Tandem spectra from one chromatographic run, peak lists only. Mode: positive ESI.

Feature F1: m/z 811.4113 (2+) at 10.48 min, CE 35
dominant: m/z 736.7612
major: m/z 680.5392
minor: m/z 666.4894	737.5231	788.3075	1165.5400
trace: m/z 665.8566	679.8496	722.7662	728.0613	789.1783	793.6358	801.6076	1066.4851	1164.5565	1166.5807	1222.5835

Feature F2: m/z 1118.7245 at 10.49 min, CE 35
dominant: m/z 666.1480

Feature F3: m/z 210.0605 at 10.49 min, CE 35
dominant: m/z 192.9387
trace: m/z 175.0614

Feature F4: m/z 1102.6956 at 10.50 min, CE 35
dominant: m/z 665.2900	666.2421
major: m/z 648.3096	1084.6357
minor: m/z 485.3324	486.2933	607.2681	647.2532	892.2972	893.3229	971.4702	1044.4434	1083.7710
trace: m/z 339.1858	391.3633	504.3007	632.2639	1043.2893

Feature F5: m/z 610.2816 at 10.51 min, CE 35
dominant: m/z 397.2421	448.1509
major: m/z 449.1906
minor: m/z 195.1057	365.1909	368.2166	398.2830	436.2817	577.2131	578.3644
trace: m/z 236.1383	366.2324

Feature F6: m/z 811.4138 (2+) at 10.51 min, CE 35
dominant: m/z 736.7409
major: m/z 680.2715	737.4576
minor: m/z 666.3101	681.0607	722.7568	788.4657	793.7924	1164.6943	1165.6464	1222.6733
trace: m/z 667.0746	723.5516	728.4568	995.5692	1065.5518	1066.6702	1166.6403

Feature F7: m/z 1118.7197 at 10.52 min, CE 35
dominant: m/z 392.4401	666.3027
minor: m/z 667.2076

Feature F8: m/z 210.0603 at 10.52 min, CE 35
dominant: m/z 192.9142
trace: m/z 175.0500

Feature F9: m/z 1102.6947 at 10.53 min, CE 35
dominant: m/z 665.3026	666.3115
major: m/z 648.2640	1084.6699
minor: m/z 485.3047	486.3611	647.3044	892.3055	893.2607	1044.5591	1083.6342
trace: m/z 339.1161	504.2750	607.2826	608.3706	970.5540	971.4407	1043.7731

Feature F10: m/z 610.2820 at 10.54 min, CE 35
dominant: m/z 397.2794	448.2416
minor: m/z 195.0688	365.2972	368.1682	398.2666	436.1736	449.2407	577.2595
trace: m/z 236.2535	366.2638	578.3560

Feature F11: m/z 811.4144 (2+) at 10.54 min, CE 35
dominant: m/z 737.0936
major: m/z 680.3940	736.4914
minor: m/z 666.5436	679.7685	681.0621	722.8083	788.4940	793.5633	1164.5769	1165.5632	1222.5487
trace: m/z 723.4456	737.9970	794.4302	1065.6646	1066.5792	1166.6300

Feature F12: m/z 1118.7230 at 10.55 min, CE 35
dominant: m/z 486.1841

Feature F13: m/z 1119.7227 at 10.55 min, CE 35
dominant: m/z 507.0908

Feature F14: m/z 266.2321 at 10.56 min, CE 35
dominant: m/z 202.0006	238.0473
major: m/z 248.3124	249.1741
minor: m/z 174.0175	225.0401	250.8484
trace: m/z 166.1627	167.0689	175.0362	220.1565	222.1437	223.0326	239.0298

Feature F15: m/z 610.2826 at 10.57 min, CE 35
dominant: m/z 397.2226	448.2423
major: m/z 398.3011
minor: m/z 195.0922	365.2735	368.1091	436.1422	449.2870	577.2426	578.2881
trace: m/z 236.2846	366.3336

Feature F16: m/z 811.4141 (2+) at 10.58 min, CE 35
dominant: m/z 736.6351
major: m/z 680.0609
minor: m/z 666.0915	681.0065	722.6910	737.5303	787.9902	1164.5885	1165.5820
trace: m/z 727.7845	788.6868	793.5552	801.8288	1065.5261	1066.5507	1221.5490	1222.6416

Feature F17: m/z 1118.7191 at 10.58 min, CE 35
dominant: m/z 776.0776

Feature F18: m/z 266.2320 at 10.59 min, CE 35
dominant: m/z 237.9647
major: m/z 202.0552	249.0750	250.9929
minor: m/z 174.0669	225.1763	248.0806
trace: m/z 119.1140	166.1175	221.1551	221.8950	235.8389	239.1155	249.9774

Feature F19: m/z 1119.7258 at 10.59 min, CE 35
dominant: m/z 1009.6260
major: m/z 921.7971

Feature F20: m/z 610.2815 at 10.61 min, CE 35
dominant: m/z 397.2900	448.2137
minor: m/z 195.1343	365.2690	398.2888	436.1964	449.2302	577.2968
trace: m/z 236.1645	368.2510	578.3102

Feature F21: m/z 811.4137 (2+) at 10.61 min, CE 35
dominant: m/z 736.6992
major: m/z 680.1765
minor: m/z 666.2485	681.0281	722.7149	737.4914	788.2664	793.6663	1066.5100	1164.5334	1165.6042
trace: m/z 723.5859	728.0044	789.1402	1065.4692	1166.6219	1221.5793	1222.6608

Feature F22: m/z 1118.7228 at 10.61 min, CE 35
dominant: m/z 1100.6024
major: m/z 625.5382

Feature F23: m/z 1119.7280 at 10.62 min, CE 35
dominant: m/z 892.3383
major: m/z 496.0138	845.3857

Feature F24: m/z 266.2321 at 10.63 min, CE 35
dominant: m/z 238.0584
major: m/z 201.9812	248.1237	249.1274	251.0464
minor: m/z 165.9494	222.9724	225.0316
trace: m/z 167.1534	192.1004	193.2092	250.0648

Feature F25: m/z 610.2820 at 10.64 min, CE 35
dominant: m/z 397.2141	448.2383
major: m/z 398.3097
minor: m/z 195.1359	436.1923	449.2221	577.2394	578.3188
trace: m/z 236.1678	365.2240	366.1965	368.2003

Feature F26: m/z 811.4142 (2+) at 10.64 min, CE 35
dominant: m/z 736.6296
major: m/z 680.4846
minor: m/z 666.1223	679.8029	737.4741	788.1432	1164.5785	1165.5502
trace: m/z 722.3252	723.0352	788.9615	793.1605	793.9076	801.7458	1065.5027	1066.5222	1221.5896	1222.5043

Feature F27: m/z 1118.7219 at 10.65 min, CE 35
dominant: m/z 416.1331

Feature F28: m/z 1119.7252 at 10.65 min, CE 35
dominant: m/z 1023.5906
major: m/z 682.2279

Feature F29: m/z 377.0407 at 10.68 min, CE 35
dominant: m/z 308.9715
major: m/z 307.9554

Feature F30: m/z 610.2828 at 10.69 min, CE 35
dominant: m/z 397.2786	448.1655
minor: m/z 195.0892	365.1929	368.1737	398.2396	436.1688	449.2738	577.2603	578.3651
trace: m/z 236.2725	366.2353	437.1693

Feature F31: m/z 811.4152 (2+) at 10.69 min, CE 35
dominant: m/z 736.9021
major: m/z 680.2663
minor: m/z 666.5134	681.0059	722.7042	788.5261	1165.5356
trace: m/z 723.6086	727.9853	737.8875	793.2822	794.0521	1065.5500	1066.5414	1164.5671	1222.5332

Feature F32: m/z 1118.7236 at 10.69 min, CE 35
dominant: m/z 1101.1791

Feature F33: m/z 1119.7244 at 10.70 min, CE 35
dominant: m/z 1074.7236
minor: m/z 490.1160

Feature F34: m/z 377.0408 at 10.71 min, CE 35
dominant: m/z 309.0308
minor: m/z 308.0096

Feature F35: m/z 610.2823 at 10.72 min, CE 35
dominant: m/z 397.2158	448.2391
major: m/z 398.2484	449.2333
minor: m/z 195.1934	365.2468	368.2018	436.1226	577.3134	578.3250
trace: m/z 236.2437	366.2700

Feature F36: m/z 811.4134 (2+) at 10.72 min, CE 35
dominant: m/z 736.6584
major: m/z 680.1810
minor: m/z 666.2178	680.9852	722.6910	737.4733	788.1193	1164.5471	1165.5397
trace: m/z 728.1176	788.8848	793.2780	794.0285	801.7995	1065.5135	1066.5511	1166.6536	1222.6276

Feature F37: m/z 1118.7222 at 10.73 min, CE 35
dominant: m/z 762.3919

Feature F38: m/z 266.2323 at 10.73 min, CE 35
dominant: m/z 238.0717
major: m/z 202.0293
minor: m/z 225.0330	248.2111	249.1828	250.9426
trace: m/z 165.9606	203.0533	220.1284	220.9720	236.1796	239.0649	260.8845

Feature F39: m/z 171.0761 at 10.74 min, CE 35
dominant: m/z 153.1220
minor: m/z 130.0428	139.1337	154.1758
trace: m/z 111.1058

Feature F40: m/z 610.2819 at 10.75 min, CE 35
dominant: m/z 397.2838	448.2242
major: m/z 398.2797	449.2369
minor: m/z 195.1231	365.2637	436.1075	577.2485
trace: m/z 236.2474	366.3495	368.2521	437.2669	578.3531

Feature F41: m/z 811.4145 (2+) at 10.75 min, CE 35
dominant: m/z 736.7557
major: m/z 680.2012	737.4622
minor: m/z 666.4175	680.9636	722.8494	788.3660	793.6307	1164.5416	1165.5671
trace: m/z 723.6364	728.0607	789.0540	801.9791	1065.3702	1066.4070	1166.5736	1222.6233

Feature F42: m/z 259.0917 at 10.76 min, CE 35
dominant: m/z 130.0921

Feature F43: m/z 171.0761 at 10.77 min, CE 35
dominant: m/z 89.0768
major: m/z 153.0775
trace: m/z 139.0073	154.0994

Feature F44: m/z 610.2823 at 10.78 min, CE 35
dominant: m/z 397.2789	448.2169
minor: m/z 195.1195	365.2798	368.2222	398.2780	436.0945	449.2295	577.3022
trace: m/z 236.1615	578.3083

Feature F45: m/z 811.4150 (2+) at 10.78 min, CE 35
dominant: m/z 736.7514
major: m/z 680.3079	737.4727
minor: m/z 666.2097	722.8198	788.4685	793.5968	1165.5576	1222.6323
trace: m/z 723.4734	728.2239	794.5521	802.2433	995.5422	1065.5332	1066.5056	1164.4343	1166.6169

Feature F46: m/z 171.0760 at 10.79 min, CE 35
dominant: m/z 153.1586
major: m/z 72.0938
minor: m/z 130.0796	139.1036	154.1235
trace: m/z 125.0929	143.0919

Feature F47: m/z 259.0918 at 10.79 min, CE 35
dominant: m/z 130.0827

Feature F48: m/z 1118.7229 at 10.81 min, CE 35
dominant: m/z 649.1360

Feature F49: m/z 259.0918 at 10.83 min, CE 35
dominant: m/z 130.0529

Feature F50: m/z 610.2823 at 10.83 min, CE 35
dominant: m/z 397.2700	448.1697
major: m/z 398.3070	449.1829
minor: m/z 195.1057	365.2380	368.2191	436.1534	577.2834	578.2760
trace: m/z 236.1605	366.2963	437.2614

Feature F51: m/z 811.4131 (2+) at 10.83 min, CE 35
dominant: m/z 736.6758
major: m/z 680.1880
minor: m/z 666.0925	737.4838	788.2999	1164.4915	1165.5081
trace: m/z 666.8527	681.0810	722.5336	723.1712	728.0457	789.0016	793.5533	1065.4436	1066.5979	1221.5504	1222.5652

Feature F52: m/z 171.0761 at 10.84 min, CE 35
dominant: m/z 153.0714
minor: m/z 130.1563	139.1705	154.1165
trace: m/z 111.1395	125.1415	129.0777	143.1439

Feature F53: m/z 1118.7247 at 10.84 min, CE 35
dominant: m/z 887.6771

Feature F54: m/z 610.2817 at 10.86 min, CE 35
dominant: m/z 397.2544	448.1874
major: m/z 398.2667	449.1826
minor: m/z 195.1254	365.2430	368.1447	436.1416	577.2897	578.3035
trace: m/z 236.1183	366.2637	437.2832	592.2480

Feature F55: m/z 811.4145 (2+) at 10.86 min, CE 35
dominant: m/z 736.6838
major: m/z 680.5172
minor: m/z 666.1989	679.7716	722.7460	737.4448	788.2236	1164.4758	1165.5153
trace: m/z 727.6631	789.0563	793.9300	801.7097	1065.4296	1066.5386	1166.5496	1221.6184	1222.5801

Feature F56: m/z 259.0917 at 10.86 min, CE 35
dominant: m/z 130.1089

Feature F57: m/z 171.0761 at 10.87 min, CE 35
dominant: m/z 89.0934
major: m/z 153.0678
trace: m/z 130.0089	135.1690	139.1258	154.1852

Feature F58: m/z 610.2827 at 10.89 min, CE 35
dominant: m/z 397.2294	448.2258
major: m/z 398.2767	449.2388
minor: m/z 195.0875	236.2380	365.2726	368.2225	436.1036	577.3043	578.3126
trace: m/z 366.2701	437.1687	592.3045

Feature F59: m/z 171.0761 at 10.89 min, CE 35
dominant: m/z 89.1115
major: m/z 153.1643
trace: m/z 130.1523	135.0976	139.0592

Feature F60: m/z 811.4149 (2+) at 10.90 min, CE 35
dominant: m/z 736.6988
major: m/z 680.0981
minor: m/z 666.2010	722.6592	737.3874	788.2211	1164.5354	1165.5713
trace: m/z 680.8828	727.9953	789.0796	793.1580	793.9373	801.7828	1065.5134	1066.5547	1166.5636	1222.5950

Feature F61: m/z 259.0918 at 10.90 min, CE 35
dominant: m/z 130.0477

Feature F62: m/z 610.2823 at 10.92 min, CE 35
dominant: m/z 397.2292	448.2526
major: m/z 398.3222	449.3134
minor: m/z 195.1223	365.2551	436.1286	577.3134	578.4069
trace: m/z 236.1555	366.2334	368.1819	369.1699	437.1508

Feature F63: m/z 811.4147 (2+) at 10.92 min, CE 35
dominant: m/z 736.9481
major: m/z 680.1257	736.3152
minor: m/z 666.5821	680.9522	722.6523	788.2322	1164.5702	1165.5652
trace: m/z 728.0241	737.9529	793.2706	794.1330	801.7546	1065.4016	1066.4255	1221.5081	1222.5312

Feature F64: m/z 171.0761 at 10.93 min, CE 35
dominant: m/z 153.1085
minor: m/z 125.1677	130.1040	139.0647	143.0353	154.0982

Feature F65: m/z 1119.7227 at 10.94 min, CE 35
dominant: m/z 763.3245

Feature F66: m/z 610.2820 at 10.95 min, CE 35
dominant: m/z 397.2775	448.2031
minor: m/z 195.1407	365.2244	368.1622	398.2772	436.1984	449.2311	577.2761	578.2704
trace: m/z 236.2328	366.2520

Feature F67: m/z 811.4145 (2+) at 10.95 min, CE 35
dominant: m/z 736.7498
major: m/z 680.1617
minor: m/z 680.8174	722.9077	737.5011	788.2621	1165.5688
trace: m/z 666.2163	667.0215	728.1313	789.0228	793.5259	1065.4423	1066.5156	1164.5490	1166.6602	1222.6362

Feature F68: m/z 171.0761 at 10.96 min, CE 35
dominant: m/z 89.1042
minor: m/z 153.0746
trace: m/z 125.1458	139.1221	154.1642

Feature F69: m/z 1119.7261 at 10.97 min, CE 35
dominant: m/z 781.7145	1089.8767

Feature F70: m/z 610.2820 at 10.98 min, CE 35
dominant: m/z 397.2272	448.2001
major: m/z 398.2088	449.2166
minor: m/z 195.0755	365.2401	368.2211	436.1299	577.2726	578.3172
trace: m/z 236.1911	366.2781	437.2359	592.2840

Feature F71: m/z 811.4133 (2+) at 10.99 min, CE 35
dominant: m/z 736.7112
major: m/z 680.2451
minor: m/z 666.2682	681.0535	722.8228	737.4818	788.2540	1164.5745	1165.5784
trace: m/z 788.9305	793.1541	794.0074	1065.4211	1066.5950	1166.5375	1221.6897	1222.6440

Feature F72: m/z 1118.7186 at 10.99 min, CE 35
dominant: m/z 486.4604

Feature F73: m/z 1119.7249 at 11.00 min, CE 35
dominant: m/z 876.0930
minor: m/z 565.5726

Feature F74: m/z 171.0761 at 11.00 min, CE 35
dominant: m/z 89.1218
major: m/z 153.0603
trace: m/z 130.1624	135.0979	139.1123	154.0989

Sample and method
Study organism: Brassica oleracea var. capitata
Instrument: LTQ-FT (Thermo Fisher Scientific)
Sample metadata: organism: Brassica oleracea var. capitata; tissue: leaf; cultivar: T-767
Project: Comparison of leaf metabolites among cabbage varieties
